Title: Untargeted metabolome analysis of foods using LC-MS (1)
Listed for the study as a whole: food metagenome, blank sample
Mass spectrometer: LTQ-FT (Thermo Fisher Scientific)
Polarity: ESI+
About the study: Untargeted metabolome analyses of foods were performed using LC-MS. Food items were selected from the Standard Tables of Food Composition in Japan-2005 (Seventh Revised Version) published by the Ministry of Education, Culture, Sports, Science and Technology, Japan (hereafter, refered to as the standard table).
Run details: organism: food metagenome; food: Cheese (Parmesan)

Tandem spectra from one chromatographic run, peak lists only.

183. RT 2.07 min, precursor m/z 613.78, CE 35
<peaks>
163.4518	0.999
367.8156	1.000
</peaks>

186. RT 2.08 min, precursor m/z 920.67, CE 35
<peaks>
877.6192	1.000
</peaks>

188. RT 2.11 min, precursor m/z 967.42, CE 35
<peaks>
721.0411	1.000
</peaks>

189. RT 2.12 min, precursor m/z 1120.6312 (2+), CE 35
<peaks>
1776.1566	0.107
1804.1814	0.077
1899.5643	0.078
1906.0734	0.088
1909.6576	0.081
1923.4667	0.078
1926.4915	0.081
1934.2448	0.104
1936.7439	0.479
1937.7355	0.076
1959.1136	0.268
1965.2990	0.456
1972.3557	0.178
1984.0282	1.000
1987.0779	0.080
1989.6403	0.084
1993.0800	0.133
1994.1898	0.083
</peaks>

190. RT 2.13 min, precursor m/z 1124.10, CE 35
<peaks>
433.6603	1.000
</peaks>

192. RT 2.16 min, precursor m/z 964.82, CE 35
<peaks>
865.3259	1.000
</peaks>

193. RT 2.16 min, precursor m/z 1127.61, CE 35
<peaks>
603.6685	1.000
756.5331	0.818
</peaks>

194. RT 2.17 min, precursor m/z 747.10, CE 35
<peaks>
679.2009	1.000
</peaks>

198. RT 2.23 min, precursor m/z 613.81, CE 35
<peaks>
336.2311	1.000
</peaks>

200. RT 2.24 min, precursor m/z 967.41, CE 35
<peaks>
523.9893	1.000
628.2737	0.378
888.2290	0.249
</peaks>

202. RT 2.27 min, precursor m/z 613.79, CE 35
<peaks>
301.6287	0.187
404.7614	1.000
</peaks>

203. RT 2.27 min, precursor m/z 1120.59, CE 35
<peaks>
999.4613	1.000
1066.0088	0.535
</peaks>

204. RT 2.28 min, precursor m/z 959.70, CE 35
<peaks>
509.6652	1.000
</peaks>

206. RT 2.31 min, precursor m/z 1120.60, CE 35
<peaks>
683.0443	1.000
</peaks>

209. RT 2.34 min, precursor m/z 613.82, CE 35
<peaks>
321.1188	1.000
</peaks>

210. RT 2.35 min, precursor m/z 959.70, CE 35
<peaks>
427.1283	1.000
</peaks>

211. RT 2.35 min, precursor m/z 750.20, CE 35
<peaks>
344.3041	1.000
</peaks>

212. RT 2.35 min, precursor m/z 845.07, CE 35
<peaks>
462.8481	1.000
</peaks>

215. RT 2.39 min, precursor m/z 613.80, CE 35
<peaks>
348.2628	1.000
</peaks>

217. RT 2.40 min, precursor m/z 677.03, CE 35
<peaks>
470.6927	1.000
</peaks>

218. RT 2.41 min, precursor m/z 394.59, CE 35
<peaks>
332.0869	1.000
</peaks>

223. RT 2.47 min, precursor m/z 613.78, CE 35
<peaks>
199.7978	1.000
</peaks>

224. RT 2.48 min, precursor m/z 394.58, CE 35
<peaks>
244.3687	1.000
306.4141	0.373
</peaks>

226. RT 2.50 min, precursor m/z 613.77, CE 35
<peaks>
387.5656	0.870
514.1273	1.000
</peaks>

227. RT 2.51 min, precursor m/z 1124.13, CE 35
<peaks>
390.6440	1.000
779.7291	0.676
1044.9644	0.484
</peaks>

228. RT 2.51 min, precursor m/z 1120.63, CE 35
<peaks>
344.2036	0.144
378.8723	0.193
438.8528	0.263
1013.0618	1.000
</peaks>

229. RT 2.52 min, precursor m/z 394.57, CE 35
<peaks>
97.5085	1.000
</peaks>

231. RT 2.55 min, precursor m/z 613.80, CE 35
<peaks>
386.8174	1.000
</peaks>

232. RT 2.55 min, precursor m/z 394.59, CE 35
<peaks>
208.1660	1.000
</peaks>

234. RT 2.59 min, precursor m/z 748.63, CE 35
<peaks>
745.2429	1.000
</peaks>

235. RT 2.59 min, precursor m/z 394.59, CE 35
<peaks>
217.0975	1.000
</peaks>

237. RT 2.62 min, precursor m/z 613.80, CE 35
<peaks>
490.2351	1.000
515.7933	0.668
</peaks>

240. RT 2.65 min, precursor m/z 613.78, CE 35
<peaks>
309.4135	0.402
317.5291	1.000
</peaks>

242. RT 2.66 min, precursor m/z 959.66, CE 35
<peaks>
260.7324	1.000
</peaks>

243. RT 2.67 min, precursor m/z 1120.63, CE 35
<peaks>
402.8504	1.000
511.0160	0.314
903.4716	0.358
</peaks>

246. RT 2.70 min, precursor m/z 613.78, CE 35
<peaks>
386.7236	0.604
420.2169	1.000
</peaks>

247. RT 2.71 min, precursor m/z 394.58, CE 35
<peaks>
313.8603	1.000
</peaks>

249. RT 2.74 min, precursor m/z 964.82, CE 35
<peaks>
377.1716	1.000
</peaks>

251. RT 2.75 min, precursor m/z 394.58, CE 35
<peaks>
105.6614	1.000
</peaks>

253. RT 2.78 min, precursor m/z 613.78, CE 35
<peaks>
239.3925	0.310
303.5170	1.000
</peaks>

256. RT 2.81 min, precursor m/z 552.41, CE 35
<peaks>
485.4225	1.000
</peaks>

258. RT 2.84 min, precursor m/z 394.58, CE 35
<peaks>
319.4313	1.000
</peaks>

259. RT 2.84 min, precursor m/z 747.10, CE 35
<peaks>
619.2288	1.000
696.0808	0.400
</peaks>

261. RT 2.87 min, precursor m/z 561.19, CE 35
<peaks>
449.4657	0.349
554.1745	1.000
</peaks>

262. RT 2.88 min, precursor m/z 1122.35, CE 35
<peaks>
453.9310	1.000
</peaks>

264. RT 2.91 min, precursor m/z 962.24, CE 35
<peaks>
537.8942	0.558
750.6400	0.295
768.2560	1.000
</peaks>

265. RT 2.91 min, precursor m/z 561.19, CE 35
<peaks>
226.1861	1.000
</peaks>

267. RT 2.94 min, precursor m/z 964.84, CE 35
<peaks>
317.0887	1.000
823.2324	0.478
</peaks>

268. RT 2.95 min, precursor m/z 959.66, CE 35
<peaks>
411.0638	1.000
589.9136	0.242
855.3839	0.508
</peaks>

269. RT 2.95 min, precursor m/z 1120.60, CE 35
<peaks>
447.4408	1.000
692.4085	0.672
</peaks>

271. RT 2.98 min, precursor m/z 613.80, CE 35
<peaks>
296.5788	0.872
375.3762	0.637
426.6215	0.703
462.3669	1.000
</peaks>

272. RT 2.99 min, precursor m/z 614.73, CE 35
<peaks>
365.4758	1.000
</peaks>

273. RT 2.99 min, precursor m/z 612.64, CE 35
<peaks>
573.7094	1.000
</peaks>

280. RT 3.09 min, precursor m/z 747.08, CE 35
<peaks>
295.9131	1.000
</peaks>

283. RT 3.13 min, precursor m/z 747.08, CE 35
<peaks>
296.7336	1.000
466.2224	0.768
504.2722	0.435
</peaks>

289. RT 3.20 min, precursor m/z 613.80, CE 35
<peaks>
165.2629	1.000
</peaks>

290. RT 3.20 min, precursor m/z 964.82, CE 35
<peaks>
409.5741	1.000
</peaks>

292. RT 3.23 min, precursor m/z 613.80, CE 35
<peaks>
233.8779	1.000
</peaks>

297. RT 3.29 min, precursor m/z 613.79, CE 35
<peaks>
266.0420	1.000
</peaks>

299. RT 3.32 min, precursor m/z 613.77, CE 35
<peaks>
377.9294	1.000
</peaks>

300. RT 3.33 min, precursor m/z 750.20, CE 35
<peaks>
217.6903	1.000
248.9853	0.623
</peaks>

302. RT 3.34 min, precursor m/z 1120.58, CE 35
<peaks>
316.7854	0.251
335.6958	1.000
368.0069	0.349
</peaks>

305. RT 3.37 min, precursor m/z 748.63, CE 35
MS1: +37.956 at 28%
<peaks>
443.5201	1.000
</peaks>

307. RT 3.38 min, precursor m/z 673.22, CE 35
<peaks>
633.9140	1.000
</peaks>

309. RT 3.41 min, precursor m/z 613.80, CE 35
<peaks>
314.4416	1.000
</peaks>

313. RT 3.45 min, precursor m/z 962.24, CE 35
<peaks>
732.3214	1.000
</peaks>

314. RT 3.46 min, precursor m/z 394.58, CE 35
<peaks>
156.2570	0.639
289.7796	1.000
</peaks>

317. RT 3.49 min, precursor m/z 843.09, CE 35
<peaks>
616.1724	1.000
714.6039	0.546
</peaks>

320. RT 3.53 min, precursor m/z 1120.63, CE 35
<peaks>
342.6574	0.756
981.9452	1.000
1092.2542	0.524
</peaks>

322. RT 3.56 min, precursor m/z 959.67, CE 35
<peaks>
289.3828	1.000
</peaks>

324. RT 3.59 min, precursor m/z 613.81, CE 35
<peaks>
425.3715	1.000
</peaks>

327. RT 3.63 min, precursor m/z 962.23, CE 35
<peaks>
617.5057	1.000
</peaks>

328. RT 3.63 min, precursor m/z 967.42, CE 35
<peaks>
536.8579	1.000
</peaks>

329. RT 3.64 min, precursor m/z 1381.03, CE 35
<peaks>
984.6409	1.000
</peaks>
